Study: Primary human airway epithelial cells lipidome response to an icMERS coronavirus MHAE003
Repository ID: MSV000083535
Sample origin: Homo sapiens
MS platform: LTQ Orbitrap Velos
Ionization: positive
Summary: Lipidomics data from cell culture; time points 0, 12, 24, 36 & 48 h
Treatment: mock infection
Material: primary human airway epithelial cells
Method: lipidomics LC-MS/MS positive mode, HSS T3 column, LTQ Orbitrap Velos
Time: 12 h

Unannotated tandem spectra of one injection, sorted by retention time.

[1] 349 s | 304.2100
strong (>30%): 262.2783 272.2270 277.7815
medium (5-30%): 97.1186 123.1310 139.1127 145.8553 150.1933 157.1609 167.1937 170.2099 171.1687 179.9327 206.0438 222.2823 223.2377

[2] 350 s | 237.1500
strong (>30%): 179.1862 195.2088 219.1680
medium (5-30%): 121.0721 123.0514 137.1355 177.1905 181.1674 191.2110 201.1759 220.0580
weak (<5%): 113.0904 140.0800 141.1506 153.1390 163.1636 209.1672

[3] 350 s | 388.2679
strong (>30%): 325.2268 371.3010
medium (5-30%): 157.1214 167.1571 179.2085 183.1601 207.1761 225.2102 285.2007 291.3526 307.2263 314.2829 343.2865 353.3150 370.3219
weak (<5%): 113.1118 269.2601 352.3913

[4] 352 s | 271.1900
strong (>30%): 169.2047 211.2205 253.2259
medium (5-30%): 123.1672 151.1857 169.9933 171.1898 195.1509 212.0978 229.2697 239.2489 243.1875 254.3000
weak (<5%): 129.1476 140.1724 152.0683 215.2455

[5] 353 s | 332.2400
strong (>30%): 113.1063 169.1327 258.2607 269.3357 287.2470 314.2876 315.3329
medium (5-30%): 151.1336 169.9726 209.2340 272.2911 290.3183 297.2781 300.2387
weak (<5%): 137.1748 233.2626 255.3232 259.2218

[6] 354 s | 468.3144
strong (>30%): 450.4835
medium (5-30%): 121.1509 123.1102 125.1366 165.1858 337.4012 352.4295 371.4143 387.3125 394.4185 405.3871 408.4695 409.3416 410.4962 423.4505 436.4713 449.5451 451.4261

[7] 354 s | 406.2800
strong (>30%): 304.2749 343.2527 361.2950 388.4142 389.4115
medium (5-30%): 99.1331 109.0685 113.1024 123.1518 155.1933 157.1883 276.3079 318.3703 325.3351 360.3230 362.3152 371.4392 374.3261

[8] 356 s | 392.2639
strong (>30%): 292.3484 329.3183 374.4076
medium (5-30%): 99.1002 101.1331 113.1196 115.1553 157.0922 295.3409 311.3864 328.3221 334.3875 347.1549 357.4094 360.4223 364.4122 373.4409 375.4560

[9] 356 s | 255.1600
strong (>30%): 123.0650 140.1766 154.1935 197.2133 209.2558
medium (5-30%): 99.0146 123.9143 125.1255 141.0747 143.1564 153.1590 155.0753 157.1475 177.2209 198.0190 199.2141 236.2711 240.2322

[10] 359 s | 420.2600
strong (>30%): 375.3705
medium (5-30%): 123.0852 321.3698 341.3861 344.4260 357.3263 362.4397 374.3899 385.3381 403.3635
weak (<5%): 115.1497 139.1392 169.1778 292.2275 323.2874 346.4082 360.3411 388.3453

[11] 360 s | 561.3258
strong (>30%): 253.2228 311.2487 369.3403 429.4122 487.4460 501.5015
medium (5-30%): 195.2117 255.1972 295.2009 297.3243 313.2693 355.3472 371.3366 427.4465 441.4886 445.3845 529.5803 543.5141

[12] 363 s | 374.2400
strong (>30%): 291.2784 311.2318 329.2289 356.3507 357.3064
medium (5-30%): 97.0173 123.1197 157.1416 169.1917 211.2467 253.2915 293.3170 300.2520 311.8357 318.3443 339.3424 342.3656 346.3861

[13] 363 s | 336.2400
strong (>30%): 252.1339
medium (5-30%): 318.1818
weak (<5%): 151.0496 308.1972 317.2053

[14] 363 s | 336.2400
strong (>30%): 252.1965 318.2973
medium (5-30%): 273.2878 308.3307 319.2659
weak (<5%): 253.0955

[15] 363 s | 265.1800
strong (>30%): 233.2143 247.2025
medium (5-30%): 123.0896 137.0731 149.0632 153.1543 189.2115 195.1802 205.1695 207.2290 219.2173 223.1892 229.1942 232.2227 234.1804 237.2347 246.2472 248.1396

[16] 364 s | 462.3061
strong (>30%): 369.3334 400.4323 405.3883 418.4467 445.4505 446.3263
medium (5-30%): 157.1153 215.1957 334.3880 351.3995 353.1790 386.3904 387.3343 389.3586 403.4656 427.3588 431.4045 444.4514

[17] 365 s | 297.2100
strong (>30%): 196.2029 265.2681 279.3376
medium (5-30%): 169.1957 195.1560 237.2739 239.2391 251.3134 261.3290
weak (<5%): 162.1775 165.2141 181.2247 233.2568

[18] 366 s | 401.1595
strong (>30%): 265.1902 383.3097
medium (5-30%): 119.0867 355.3066 356.2897 382.4006
weak (<5%): 265.9313 384.3594

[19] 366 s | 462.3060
strong (>30%): 365.3631 399.3972 417.3060 444.4503 445.3326
medium (5-30%): 113.0663 123.1610 137.0360 329.3746 359.4142 381.4286 383.4158 386.3916 388.4288 402.4164 427.4410 430.3882 443.4855

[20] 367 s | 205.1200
strong (>30%): 187.2235
medium (5-30%): 109.1240 147.1585 159.1216 177.1323 187.9052
weak (<5%): 133.1687

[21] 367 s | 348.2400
strong (>30%): 285.2854 303.3298 330.3203 331.3228
medium (5-30%): 99.0767 113.1497 157.1087 181.2083 187.2267 235.2739 264.2965 271.2858 274.2885 290.3482 302.1963 304.2655 313.3410 316.2630

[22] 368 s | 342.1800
strong (>30%): 297.2885 324.3473 325.2524
medium (5-30%): 213.0231 241.2963 258.2180 265.1625 279.3051 298.3711 307.2444 310.3109
weak (<5%): 123.1673 140.1418 213.9286 239.3013 242.2160 266.0529 270.3120

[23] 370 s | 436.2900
strong (>30%): 391.4064 418.4164
medium (5-30%): 373.3142 376.3792 378.4229 390.2373 404.4401 419.4008
weak (<5%): 123.0921 140.8796 335.3098

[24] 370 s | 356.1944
strong (>30%): 311.3002 338.3275 339.2975
medium (5-30%): 156.1328 169.2045 254.2127 258.2036 293.2818 296.3009 297.3332 298.3318 299.3465 300.3249 309.3203 321.3837 324.3191 337.3671 341.3071

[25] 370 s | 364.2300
strong (>30%): 140.1433 292.2018 346.2485
weak (<5%): 280.1654

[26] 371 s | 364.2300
strong (>30%): 113.0557 280.3085 291.7763 293.1516 304.3582 328.2924 329.3223
medium (5-30%): 125.1690 163.0219 193.2122 197.1316 207.1547 225.2225 251.2918 252.2089 281.3482 317.3744 320.3668

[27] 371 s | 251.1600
strong (>30%): 123.1506 233.2476
medium (5-30%): 113.1491 129.0928 149.1588 151.1867 175.1475 187.2307 193.2042 209.2165 215.2741 234.0862
weak (<5%): 177.2143 219.2777

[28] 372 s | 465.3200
strong (>30%): 407.4842 420.3696 447.3423
medium (5-30%): 157.1339 293.2851 368.3676 371.3357 377.4013 378.3667 389.4513 391.4160 392.3486 402.3963 405.3751 406.8353 419.4250 433.4183 448.3401

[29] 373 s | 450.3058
strong (>30%): 387.3182 392.3825 432.4222
medium (5-30%): 123.1003 181.2181 338.4126 353.3777 369.3163 391.4326 405.4096 415.4266 418.3305 431.4542 433.4250
weak (<5%): 390.4095 393.3148 399.3374 404.7897

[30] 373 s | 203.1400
strong (>30%): 74.0910 155.1576
medium (5-30%): 112.1465 113.1438 140.1788 147.1274 156.0576 161.1963 170.2044 175.1336 185.1938 185.8735
weak (<5%): 114.0861 133.1606
